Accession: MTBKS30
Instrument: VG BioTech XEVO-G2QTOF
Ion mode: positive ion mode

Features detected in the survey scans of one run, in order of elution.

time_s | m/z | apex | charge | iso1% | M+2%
725 | 112.087 | 3.8e2 | - | - | -
725 | 130.161 | 3.2e2 | - | - | -
725 | 236.146 | 2.3e2 | - | - | -
725 | 441.326 | 2.1e2 | - | - | -
725 | 428.371 | 1.9e2 | - | - | -
725 | 347.178 | 1.4e2 | - | - | -
727 | 202.180 | 3.9e2 | - | - | -
727 | 289.150 | 1.7e2 | - | - | -
727 | 508.213 | 1.4e2 | - | - | -
728 | 526.225 | 5.5e2 | - | - | -
728 | 363.152 | 3.1e2 | - | - | -
728 | 231.100 | 2.6e2 | - | - | -
728 | 112.083 | 1.8e2 | - | - | -
728 | 207.158 | 1.6e2 | - | - | -
728 | 102.074 | 1.4e2 | - | - | -
728 | 235.178 | 1.6e2 | - | - | -
728 | 441.334 | 1.5e2 | - | - | -
728 | 169.084 | 1.3e2 | - | - | -
729 | 136.080 | 2.1e2 | - | - | -
729 | 399.197 | 2.3e2 | - | - | -
729 | 365.177 | 2.0e2 | - | - | -
729 | 158.117 | 1.5e2 | - | - | -
730 | 245.115 | 7.1e2 | 1 | 22 | -
730 | 351.193 | 3.8e2 | - | - | -
730 | 236.142 | 3.7e2 | - | - | -
730 | 233.077 | 2.4e2 | - | - | -
730 | 413.182 | 1.5e2 | - | - | -
730 | 122.926 | 1.4e2 | - | - | -
730 | 251.185 | 1.3e2 | - | - | -
730 | 226.179 | 1.2e2 | - | - | -
730 | 158.120 | 1.5e2 | - | - | -
730 | 509.222 | 1.5e2 | - | - | -
730 | 182.193 | 1.2e2 | - | - | -
731 | 367.188 | 3.6e2 | - | - | -
731 | 240.162 | 2.0e2 | - | - | -
731 | 231.096 | 1.9e2 | - | - | -
731 | 338.346 | 1.5e2 | - | - | -
731 | 102.091 | 1.3e2 | - | - | -
731 | 198.151 | 1.3e2 | - | - | -
731 | 504.299 | 1.5e2 | - | - | -
